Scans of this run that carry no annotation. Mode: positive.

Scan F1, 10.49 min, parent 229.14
<peaks>
147.004, 0.033
183.089, 0.122
184.031, 0.034
185.959, 0.029
187.028, 0.023
201.177, 0.062
210.186, 0.026
211.017, 0.256
212.063, 0.038
229.141, 1.000
</peaks>

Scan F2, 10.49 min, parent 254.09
<peaks>
114.935, 0.108
158.031, 0.185
161.947, 0.041
180.024, 0.180
194.031, 0.040
208.047, 0.145
209.141, 0.059
235.125, 0.144
236.074, 1.000
237.018, 0.059
</peaks>

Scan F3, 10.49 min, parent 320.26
<peaks>
112.013, 0.060
120.939, 0.078
163.090, 0.058
164.193, 0.067
192.107, 0.075
274.184, 0.217
276.229, 0.226
292.177, 0.056
302.082, 1.000
303.132, 0.226
</peaks>

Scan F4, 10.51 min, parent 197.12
<peaks>
106.986, 0.031
133.080, 0.034
135.030, 0.542
137.120, 0.025
151.044, 0.030
154.953, 0.022
160.966, 0.100
168.935, 0.020
179.012, 1.000
180.137, 0.015
</peaks>

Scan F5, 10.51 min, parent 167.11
<peaks>
106.929, 0.146
108.952, 0.016
120.926, 0.078
124.967, 0.099
125.962, 0.035
130.975, 0.011
139.027, 0.030
149.038, 1.000
</peaks>

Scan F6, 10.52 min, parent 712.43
<peaks>
632.150, 0.069
650.120, 0.062
658.286, 0.060
659.177, 0.185
668.262, 0.158
676.077, 0.092
682.819, 0.077
694.067, 1.000
695.133, 0.274
702.935, 0.056
</peaks>

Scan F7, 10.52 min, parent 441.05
<peaks>
317.091, 0.097
394.272, 0.084
395.080, 0.101
396.226, 0.091
397.105, 0.115
404.344, 0.095
405.034, 0.283
422.100, 0.700
423.116, 1.000
424.128, 0.104
</peaks>

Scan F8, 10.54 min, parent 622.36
<peaks>
353.162, 0.042
560.237, 0.055
576.163, 0.040
578.148, 0.050
586.091, 0.074
587.013, 0.145
604.212, 0.495
605.203, 1.000
606.199, 0.041
613.260, 0.047
</peaks>

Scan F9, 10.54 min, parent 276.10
<peaks>
160.048, 0.351
161.113, 0.075
226.066, 0.077
230.059, 0.097
232.094, 0.110
234.065, 1.000
244.200, 0.063
258.051, 0.686
259.004, 0.112
276.098, 0.222
</peaks>

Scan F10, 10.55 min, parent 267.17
<peaks>
126.955, 0.278
183.067, 0.075
207.072, 0.044
221.167, 0.162
223.116, 0.082
231.150, 0.060
235.160, 0.084
238.979, 0.048
248.965, 1.000
250.128, 0.087
</peaks>

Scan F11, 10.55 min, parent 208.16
<peaks>
72.920, 0.055
73.954, 0.050
89.979, 0.136
131.029, 0.240
131.906, 0.439
162.081, 0.099
164.912, 0.084
179.959, 0.171
189.987, 1.000
191.043, 0.290
</peaks>

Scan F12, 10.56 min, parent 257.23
<peaks>
113.995, 0.028
114.978, 0.046
197.105, 0.194
198.174, 0.146
212.101, 0.016
213.157, 0.017
214.026, 0.037
215.167, 0.067
239.049, 0.134
240.192, 1.000
</peaks>

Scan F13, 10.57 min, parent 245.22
<peaks>
128.046, 0.073
160.068, 0.323
199.156, 0.022
217.044, 0.029
227.003, 0.153
228.133, 1.000
</peaks>

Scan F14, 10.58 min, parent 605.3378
<peaks>
525.169, 0.064
543.171, 0.130
559.260, 0.080
561.278, 0.262
562.143, 0.083
569.231, 0.165
570.197, 0.086
586.361, 0.112
587.200, 1.000
588.237, 0.354
</peaks>

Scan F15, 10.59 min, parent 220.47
<peaks>
159.999, 0.328
160.945, 0.069
174.155, 0.198
175.131, 0.094
177.005, 0.066
178.071, 0.164
179.144, 0.105
192.144, 0.081
201.991, 1.000
203.056, 0.465
</peaks>

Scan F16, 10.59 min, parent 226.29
<peaks>
166.127, 0.174
180.110, 0.225
181.118, 0.059
182.104, 0.061
183.036, 0.094
190.135, 0.055
194.023, 0.118
198.067, 0.160
208.062, 1.000
209.034, 0.171
</peaks>

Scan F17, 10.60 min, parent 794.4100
<peaks>
636.412, 0.052
652.167, 0.055
695.532, 0.049
714.201, 0.064
732.216, 0.065
750.243, 0.195
758.236, 0.144
771.714, 0.071
776.190, 1.000
777.463, 0.070
</peaks>

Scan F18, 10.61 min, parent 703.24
<peaks>
536.085, 0.055
575.129, 0.061
614.328, 0.061
641.181, 0.072
659.204, 0.102
666.923, 0.077
667.436, 0.053
684.446, 0.248
685.209, 1.000
686.332, 0.133
</peaks>

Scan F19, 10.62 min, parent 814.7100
<peaks>
693.076, 0.086
748.055, 0.087
753.485, 0.112
770.107, 0.386
771.091, 0.124
778.317, 0.190
779.316, 0.087
796.236, 1.000
797.090, 0.271
805.359, 0.120
</peaks>

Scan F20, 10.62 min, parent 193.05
<peaks>
118.900, 0.071
132.962, 0.389
146.989, 0.055
149.025, 0.136
150.014, 0.044
151.043, 0.125
151.924, 0.057
165.020, 0.258
175.008, 1.000
178.037, 0.075
</peaks>

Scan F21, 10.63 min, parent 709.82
<peaks>
629.106, 0.090
660.015, 0.098
664.277, 0.091
665.335, 0.257
666.261, 0.221
673.036, 0.364
674.262, 0.301
678.408, 0.093
691.164, 1.000
692.152, 0.913
</peaks>

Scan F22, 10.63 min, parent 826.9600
<peaks>
764.156, 0.100
781.895, 0.113
782.505, 0.121
783.326, 0.160
785.478, 0.092
790.454, 0.310
805.856, 0.143
808.135, 1.000
809.144, 0.911
817.956, 0.260
</peaks>

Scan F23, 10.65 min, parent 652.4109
<peaks>
264.948, 0.022
547.135, 0.027
591.129, 0.040
609.365, 0.048
617.074, 0.076
618.133, 0.030
634.605, 0.036
635.250, 1.000
636.233, 0.728
643.746, 0.035
</peaks>

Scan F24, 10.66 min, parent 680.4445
<peaks>
397.250, 0.045
591.116, 0.046
618.438, 0.046
634.255, 0.047
635.213, 1.000
636.266, 0.114
644.195, 0.097
662.108, 0.416
663.028, 0.160
671.512, 0.064
</peaks>

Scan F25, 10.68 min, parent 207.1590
<peaks>
72.903, 0.516
117.078, 0.080
130.967, 1.000
147.077, 0.029
160.985, 0.038
162.928, 0.031
164.985, 0.035
175.022, 0.023
179.072, 0.067
188.984, 0.263
</peaks>

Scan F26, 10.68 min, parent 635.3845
<peaks>
220.904, 0.102
397.168, 0.097
547.106, 0.161
589.028, 0.127
591.153, 0.397
599.025, 0.174
616.320, 0.164
617.100, 1.000
618.234, 0.231
625.891, 0.095
</peaks>

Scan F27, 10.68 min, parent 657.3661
<peaks>
559.337, 0.053
584.264, 0.053
595.317, 0.139
613.221, 0.239
614.369, 0.065
621.103, 0.105
625.283, 0.067
639.081, 1.000
640.275, 0.216
647.661, 0.084
</peaks>

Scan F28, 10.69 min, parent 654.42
<peaks>
548.832, 0.036
582.363, 0.035
592.373, 0.040
593.311, 0.028
609.583, 0.027
610.097, 0.057
618.157, 0.139
619.051, 0.074
636.220, 0.974
637.230, 1.000
</peaks>

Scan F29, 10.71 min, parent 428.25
<peaks>
173.223, 0.031
269.155, 0.019
382.101, 0.032
383.078, 0.032
383.985, 0.018
392.052, 0.019
393.040, 0.235
396.106, 0.019
410.185, 0.340
411.091, 1.000
</peaks>

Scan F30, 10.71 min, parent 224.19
<peaks>
163.959, 0.066
165.007, 0.111
166.135, 0.059
178.053, 0.115
179.033, 0.076
182.080, 0.214
182.920, 0.061
196.001, 0.085
206.016, 1.000
207.036, 0.846
</peaks>

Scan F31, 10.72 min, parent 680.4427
<peaks>
265.025, 0.061
353.129, 0.056
396.973, 0.076
553.729, 0.054
635.173, 1.000
636.149, 0.448
637.166, 0.110
663.137, 0.556
663.748, 0.104
664.334, 0.138
</peaks>

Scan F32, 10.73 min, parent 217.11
<peaks>
82.949, 0.056
84.924, 0.012
110.947, 0.125
128.944, 0.049
154.921, 1.000
173.007, 0.738
199.034, 0.465
</peaks>

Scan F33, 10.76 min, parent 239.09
<peaks>
168.887, 0.049
179.047, 0.138
193.039, 0.113
197.156, 0.116
203.029, 0.125
207.152, 0.057
211.000, 0.136
220.118, 0.090
221.057, 1.000
222.078, 0.058
</peaks>

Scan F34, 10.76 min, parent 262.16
<peaks>
202.087, 0.118
205.935, 0.115
216.069, 0.300
217.155, 0.115
219.973, 0.325
226.995, 0.188
233.183, 0.087
234.202, 0.130
244.056, 1.000
245.050, 0.202
</peaks>

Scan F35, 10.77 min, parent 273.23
<peaks>
128.035, 1.000
182.140, 0.113
214.107, 0.392
227.136, 0.157
227.989, 0.110
229.040, 0.123
237.077, 0.075
245.037, 0.119
255.103, 0.893
256.195, 0.206
</peaks>

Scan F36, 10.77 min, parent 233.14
<peaks>
162.990, 0.015
173.146, 0.024
175.154, 0.066
187.018, 0.026
188.065, 0.017
188.939, 0.016
190.988, 0.028
205.135, 0.044
215.098, 0.234
216.057, 1.000
</peaks>

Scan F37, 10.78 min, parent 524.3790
<peaks>
374.266, 0.056
392.253, 1.000
434.308, 0.058
452.246, 0.038
470.333, 0.215
480.312, 0.068
488.168, 0.074
489.016, 0.096
506.220, 0.579
507.189, 0.207
</peaks>

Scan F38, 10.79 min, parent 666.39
<peaks>
499.250, 0.053
595.172, 0.044
602.886, 0.041
612.248, 0.043
621.176, 0.057
622.133, 0.158
630.294, 0.120
631.168, 0.205
648.146, 0.639
649.211, 1.000
</peaks>

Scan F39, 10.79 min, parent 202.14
<peaks>
141.957, 0.041
154.050, 0.024
156.010, 0.055
158.043, 0.017
160.037, 0.029
173.990, 0.046
180.946, 0.037
183.934, 0.155
185.028, 1.000
190.022, 0.029
</peaks>

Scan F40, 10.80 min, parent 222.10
<peaks>
130.079, 0.107
148.006, 0.395
162.001, 0.070
176.045, 0.076
177.879, 0.071
180.080, 0.066
190.096, 0.055
203.104, 0.077
204.039, 1.000
205.007, 0.079
</peaks>

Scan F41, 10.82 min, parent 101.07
<peaks>
57.962, 0.058
58.908, 1.000
72.955, 0.308
83.026, 0.445
83.954, 0.144
</peaks>

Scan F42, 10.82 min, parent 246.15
<peaks>
185.998, 0.034
200.119, 0.068
211.000, 0.075
214.053, 0.057
215.049, 1.000
218.122, 0.105
219.187, 0.032
228.062, 0.522
229.117, 0.154
237.761, 0.031
</peaks>

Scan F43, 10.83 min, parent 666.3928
<peaks>
577.003, 0.072
605.159, 0.074
613.112, 0.066
623.050, 0.194
631.033, 0.246
632.005, 0.062
635.226, 0.064
649.151, 1.000
650.169, 0.753
658.650, 0.081
</peaks>

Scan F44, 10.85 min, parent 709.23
<peaks>
647.308, 0.095
664.382, 0.122
665.269, 0.166
672.445, 0.101
673.292, 0.137
677.179, 0.084
690.219, 0.215
691.151, 1.000
692.261, 0.144
697.353, 0.061
</peaks>

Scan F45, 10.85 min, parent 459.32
<peaks>
397.180, 0.062
413.140, 0.121
414.129, 0.098
415.147, 0.196
423.054, 0.109
424.069, 0.140
431.319, 0.072
440.259, 0.072
441.121, 1.000
442.137, 0.609
</peaks>

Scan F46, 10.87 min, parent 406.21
<peaks>
308.138, 0.157
352.391, 0.078
360.280, 0.106
362.215, 0.088
370.108, 0.128
370.885, 0.057
376.270, 0.387
377.278, 0.063
388.131, 1.000
389.061, 0.213
</peaks>

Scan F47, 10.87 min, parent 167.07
<peaks>
93.085, 0.044
106.984, 0.162
108.930, 0.148
110.944, 0.128
121.103, 0.112
125.029, 0.592
125.859, 0.113
138.983, 0.699
149.029, 1.000
150.039, 0.046
</peaks>

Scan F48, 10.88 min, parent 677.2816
<peaks>
614.385, 0.073
631.269, 0.127
632.386, 0.118
633.208, 0.209
640.722, 0.307
641.223, 0.504
658.469, 0.597
659.159, 1.000
660.115, 0.108
668.016, 0.089
</peaks>

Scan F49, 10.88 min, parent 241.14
<peaks>
162.138, 0.053
180.997, 0.084
195.071, 0.127
197.146, 0.052
198.957, 0.073
205.135, 0.134
212.978, 0.067
222.976, 1.000
224.077, 0.141
241.138, 0.275
</peaks>

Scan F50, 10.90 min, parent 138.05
<peaks>
56.066, 0.020
82.016, 0.084
95.886, 1.000
109.929, 0.643
111.007, 0.011
119.908, 0.684
120.904, 0.054
122.894, 0.014
</peaks>

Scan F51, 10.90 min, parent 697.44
<peaks>
635.220, 0.040
652.311, 0.048
653.117, 0.102
653.991, 0.059
661.175, 0.106
661.955, 0.068
665.952, 0.062
679.216, 0.603
680.150, 1.000
687.968, 0.079
</peaks>

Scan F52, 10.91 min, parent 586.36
<peaks>
524.345, 0.068
532.310, 0.106
542.295, 0.096
543.393, 0.100
549.884, 0.094
550.525, 0.233
553.998, 0.049
568.169, 1.000
569.067, 0.605
577.463, 0.106
</peaks>

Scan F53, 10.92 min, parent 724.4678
<peaks>
634.962, 0.116
662.239, 0.094
671.133, 0.076
679.141, 0.934
679.743, 0.086
688.323, 0.141
689.088, 0.086
706.209, 1.000
707.241, 0.158
715.322, 0.094
</peaks>

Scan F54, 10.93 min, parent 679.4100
<peaks>
221.163, 0.072
617.370, 0.121
622.647, 0.063
635.195, 0.206
643.211, 0.164
644.235, 0.131
656.534, 0.061
660.364, 0.141
661.236, 1.000
662.148, 0.244
</peaks>

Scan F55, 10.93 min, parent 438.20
<peaks>
242.240, 0.045
260.198, 0.077
340.259, 0.207
376.233, 1.000
377.211, 0.125
394.196, 0.052
402.232, 0.039
419.309, 0.067
420.145, 0.283
421.120, 0.077
</peaks>

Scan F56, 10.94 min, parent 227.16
<peaks>
109.005, 0.099
127.007, 0.375
180.983, 0.101
184.076, 0.086
185.080, 0.090
191.121, 0.048
194.955, 0.042
198.914, 0.118
209.052, 1.000
209.984, 0.049
</peaks>

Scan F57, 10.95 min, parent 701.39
<peaks>
639.216, 0.093
647.327, 0.071
657.364, 0.246
660.999, 0.087
665.102, 0.281
669.128, 0.078
673.200, 0.072
682.675, 0.197
683.238, 1.000
684.084, 0.256
</peaks>

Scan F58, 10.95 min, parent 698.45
<peaks>
635.995, 0.123
654.365, 0.200
662.274, 0.085
663.080, 0.108
667.553, 0.069
676.436, 0.077
680.249, 0.828
681.362, 1.000
688.810, 0.083
689.686, 0.091
</peaks>

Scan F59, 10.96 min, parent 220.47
<peaks>
173.920, 0.224
175.068, 0.140
176.035, 0.126
177.158, 0.247
178.077, 0.282
191.986, 0.157
193.002, 0.152
202.014, 1.000
202.985, 0.475
204.036, 0.100
</peaks>

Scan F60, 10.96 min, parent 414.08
<peaks>
268.117, 0.963
286.114, 0.298
336.037, 0.099
354.044, 0.196
368.091, 0.089
369.224, 0.082
378.981, 0.108
395.225, 0.218
396.069, 1.000
397.025, 0.203
</peaks>

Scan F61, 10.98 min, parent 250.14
<peaks>
137.918, 0.563
187.062, 0.049
190.086, 0.040
204.144, 0.320
206.104, 1.000
208.223, 0.036
218.081, 0.035
222.249, 0.061
232.078, 0.856
233.139, 0.055
</peaks>

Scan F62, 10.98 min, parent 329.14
<peaks>
265.133, 0.158
269.009, 0.107
283.092, 0.131
284.133, 0.059
285.168, 0.146
286.194, 0.058
292.982, 0.303
301.065, 0.080
311.057, 1.000
311.993, 0.191
</peaks>

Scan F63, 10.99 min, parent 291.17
<peaks>
205.157, 0.123
245.114, 0.141
246.155, 0.058
247.057, 0.104
249.132, 0.051
259.121, 0.053
263.154, 0.076
272.169, 0.093
273.072, 1.000
274.161, 0.069
</peaks>

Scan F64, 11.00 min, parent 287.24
<peaks>
124.900, 0.144
141.923, 1.000
214.124, 0.084
241.162, 0.028
242.162, 0.031
243.081, 0.029
251.161, 0.030
259.266, 0.028
269.062, 0.231
270.180, 0.074
</peaks>

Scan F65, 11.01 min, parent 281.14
<peaks>
207.122, 0.057
219.106, 0.178
227.106, 0.057
235.114, 0.086
237.203, 0.076
245.019, 0.240
248.995, 0.048
253.153, 0.056
263.069, 1.000
264.037, 0.096
</peaks>

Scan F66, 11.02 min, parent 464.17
<peaks>
289.184, 0.112
418.213, 0.101
419.267, 0.108
420.238, 0.183
428.102, 0.154
429.140, 0.112
445.176, 0.630
446.190, 1.000
447.123, 0.323
455.522, 0.104
</peaks>

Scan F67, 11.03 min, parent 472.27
<peaks>
327.250, 0.023
349.262, 0.031
427.186, 0.033
428.242, 0.036
429.214, 0.033
436.208, 0.032
437.231, 0.304
453.099, 0.047
454.167, 0.298
455.083, 1.000
</peaks>

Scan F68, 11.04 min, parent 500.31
<peaks>
239.203, 0.181
261.206, 0.295
349.117, 0.389
437.189, 0.689
455.119, 0.960
456.195, 0.133
464.418, 0.179
465.312, 0.120
482.071, 1.000
483.052, 0.594
</peaks>

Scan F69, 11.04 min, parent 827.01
<peaks>
765.474, 0.164
780.788, 0.082
782.108, 0.190
783.405, 0.132
789.980, 0.107
804.741, 0.128
808.221, 1.000
809.138, 0.908
810.272, 0.094
827.004, 0.120
</peaks>

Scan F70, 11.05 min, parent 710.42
<peaks>
573.107, 0.047
648.266, 0.044
666.270, 0.093
674.314, 0.043
675.127, 0.063
678.426, 0.091
689.461, 0.035
692.125, 0.310
693.136, 1.000
701.326, 0.069
</peaks>

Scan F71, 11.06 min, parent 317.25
<peaks>
115.928, 0.213
156.104, 0.075
158.029, 1.000
160.092, 0.072
251.127, 0.141
257.081, 0.473
258.103, 0.178
273.108, 0.081
299.090, 0.353
300.112, 0.121
</peaks>

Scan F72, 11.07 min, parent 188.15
<peaks>
125.934, 0.200
128.049, 0.054
142.063, 0.126
143.886, 0.042
145.855, 0.101
152.073, 0.054
155.959, 0.038
160.006, 0.077
169.969, 0.647
171.057, 1.000
</peaks>

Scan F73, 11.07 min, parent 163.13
<peaks>
88.901, 0.323
90.953, 0.015
100.909, 0.070
106.928, 1.000
116.959, 0.045
121.104, 0.020
122.020, 0.017
132.903, 0.026
135.121, 0.019
145.042, 0.052
</peaks>

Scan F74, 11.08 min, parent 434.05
<peaks>
288.132, 0.168
329.010, 0.046
388.056, 0.053
389.185, 0.033
390.202, 0.068
397.222, 0.049
398.240, 0.083
415.215, 0.247
416.036, 1.000
417.134, 0.043
</peaks>

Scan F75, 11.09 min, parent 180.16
<peaks>
109.955, 0.053
121.141, 0.078
121.992, 0.054
134.138, 0.091
135.946, 0.085
138.146, 0.104
138.893, 0.084
152.196, 0.218
162.005, 1.000
163.030, 0.548
</peaks>

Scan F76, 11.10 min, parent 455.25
<peaks>
195.032, 0.288
261.058, 0.129
305.165, 1.000
349.077, 0.259
409.090, 0.112
419.159, 0.090
436.286, 0.239
437.177, 0.894
438.243, 0.377
446.307, 0.154
</peaks>

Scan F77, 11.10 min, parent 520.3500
<peaks>
390.271, 0.234
430.219, 0.167
466.234, 0.071
476.204, 0.191
477.147, 0.043
484.258, 0.465
485.240, 0.065
502.308, 1.000
503.241, 0.235
511.154, 0.039
</peaks>

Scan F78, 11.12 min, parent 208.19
<peaks>
125.990, 0.058
132.124, 0.035
134.159, 0.044
148.142, 0.045
161.975, 0.049
162.873, 0.065
165.987, 0.157
180.075, 0.211
190.020, 1.000
190.963, 0.082
</peaks>

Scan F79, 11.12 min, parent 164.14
<peaks>
88.904, 0.328
89.871, 0.341
102.071, 0.088
106.927, 0.942
107.910, 1.000
122.003, 0.092
122.931, 0.022
133.862, 0.050
136.039, 0.081
146.052, 0.132
</peaks>

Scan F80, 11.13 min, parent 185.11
<peaks>
111.030, 0.036
124.914, 0.035
129.041, 0.041
139.137, 0.196
143.136, 0.110
149.050, 0.091
153.033, 0.061
157.124, 0.174
166.950, 1.000
167.899, 0.060
</peaks>

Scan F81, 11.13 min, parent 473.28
<peaks>
393.156, 0.029
427.226, 0.037
427.934, 0.030
429.236, 0.086
436.407, 0.032
436.979, 0.071
438.063, 0.035
454.271, 0.108
455.115, 1.000
456.046, 0.385
</peaks>

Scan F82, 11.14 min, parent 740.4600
<peaks>
678.332, 0.061
679.198, 0.078
694.626, 0.041
695.303, 0.029
696.251, 0.030
704.252, 0.068
705.096, 0.046
722.088, 0.354
723.202, 1.000
731.568, 0.031
</peaks>

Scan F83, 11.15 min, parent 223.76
<peaks>
128.119, 0.110
163.025, 0.312
165.033, 0.169
177.028, 0.212
179.141, 0.120
181.034, 0.188
195.000, 0.144
205.010, 1.000
206.015, 0.708
206.921, 0.101
</peaks>

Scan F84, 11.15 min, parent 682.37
<peaks>
620.202, 0.074
622.253, 0.095
628.295, 0.065
638.320, 0.128
639.178, 0.073
646.027, 0.156
646.890, 0.093
663.223, 0.135
664.143, 1.000
665.101, 0.345
</peaks>

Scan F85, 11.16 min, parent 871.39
<peaks>
625.410, 0.086
739.760, 0.083
783.634, 0.094
817.373, 0.110
826.617, 0.081
827.228, 0.223
835.430, 0.154
839.129, 0.087
853.142, 1.000
854.120, 0.104
</peaks>

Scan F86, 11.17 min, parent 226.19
<peaks>
81.017, 0.054
85.916, 0.185
113.047, 0.143
124.943, 0.053
166.127, 0.565
167.004, 0.131
184.065, 1.000
191.052, 0.051
208.065, 0.280
209.141, 0.581
</peaks>

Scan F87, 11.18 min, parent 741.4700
<peaks>
635.280, 0.036
676.815, 0.032
679.374, 0.034
680.158, 0.036
697.128, 0.111
705.086, 0.104
705.861, 0.061
709.270, 0.045
723.192, 0.626
724.145, 1.000
</peaks>

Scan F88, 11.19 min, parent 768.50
<peaks>
689.146, 0.103
706.219, 0.120
723.119, 0.958
724.200, 0.293
732.064, 0.552
736.243, 0.191
749.785, 0.185
750.329, 1.000
751.217, 0.372
759.211, 0.247
</peaks>

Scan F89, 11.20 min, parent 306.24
<peaks>
124.012, 0.036
166.059, 1.000
167.166, 0.014
246.187, 0.012
260.085, 0.039
261.021, 0.018
262.010, 0.036
278.241, 0.016
288.081, 0.221
288.960, 0.072
</peaks>

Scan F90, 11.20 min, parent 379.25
<peaks>
317.127, 0.037
319.171, 0.042
333.145, 0.126
334.071, 0.057
335.015, 0.042
343.166, 0.142
351.194, 0.035
361.024, 0.927
362.129, 0.198
370.655, 1.000
</peaks>

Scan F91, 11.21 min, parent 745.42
<peaks>
664.991, 0.103
683.411, 0.109
700.104, 0.082
701.420, 0.218
702.336, 0.110
709.122, 0.296
710.087, 0.115
726.590, 0.109
727.197, 1.000
728.298, 0.285
</peaks>

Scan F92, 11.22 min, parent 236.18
<peaks>
112.030, 0.172
166.064, 0.693
167.031, 0.365
168.065, 1.000
190.166, 0.138
191.046, 0.113
194.150, 0.114
208.118, 0.540
217.982, 0.811
219.051, 0.258
</peaks>

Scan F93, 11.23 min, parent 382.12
<peaks>
336.271, 0.108
337.029, 0.055
338.174, 0.067
346.186, 0.114
347.138, 0.056
363.300, 0.102
364.119, 1.000
365.092, 0.098
373.073, 0.065
373.704, 0.077
</peaks>

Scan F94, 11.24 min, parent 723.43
<peaks>
641.834, 0.056
648.325, 0.050
669.293, 0.053
677.368, 0.047
679.156, 0.165
683.263, 0.059
687.244, 0.144
705.123, 1.000
706.104, 0.118
713.627, 0.092
</peaks>

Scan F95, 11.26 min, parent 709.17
<peaks>
628.583, 0.096
654.383, 0.098
663.054, 0.108
665.388, 0.119
673.111, 0.233
678.077, 0.088
690.326, 0.401
691.192, 1.000
692.087, 0.140
699.588, 0.085
</peaks>

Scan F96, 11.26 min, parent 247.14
<peaks>
173.155, 0.067
191.111, 0.080
200.950, 0.113
202.107, 1.000
203.054, 0.091
212.072, 0.089
215.081, 0.078
219.175, 0.159
229.074, 0.866
230.065, 0.847
</peaks>

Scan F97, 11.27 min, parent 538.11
<peaks>
374.135, 1.000
376.168, 0.065
474.214, 0.060
491.292, 0.062
493.203, 0.057
494.259, 0.064
502.217, 0.394
519.199, 0.324
520.070, 0.573
521.215, 0.103
</peaks>

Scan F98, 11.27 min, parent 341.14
<peaks>
156.088, 0.150
174.137, 0.986
207.980, 0.125
296.195, 0.113
297.126, 0.098
305.073, 0.153
313.184, 0.099
322.149, 0.204
323.086, 1.000
324.013, 0.186
</peaks>

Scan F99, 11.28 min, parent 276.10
<peaks>
160.043, 0.037
216.074, 0.081
230.124, 0.110
231.109, 0.061
232.105, 0.083
234.091, 0.085
248.048, 0.081
257.230, 0.099
258.088, 1.000
259.198, 0.108
</peaks>

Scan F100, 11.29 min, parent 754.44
<peaks>
661.199, 0.064
692.224, 0.160
701.155, 0.057
710.305, 0.126
717.937, 0.119
718.520, 0.062
719.200, 0.106
735.598, 0.056
736.290, 0.834
737.206, 1.000
</peaks>

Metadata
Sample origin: Spheciospongia vesparium
Acquired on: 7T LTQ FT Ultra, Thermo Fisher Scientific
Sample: material: seawater dissolved organic matter extract; method: reverse phase LC, positive ESI, FT-ICR; setting: near-shore hard bottom reef; treatment: exhalent seawater
Project: MetaboLights MTBLS281 - GNPS Sponge exhalent seawater contains a unique chemical profile of dissolved organic matter
Keywords: Coral reef sea water
Accession: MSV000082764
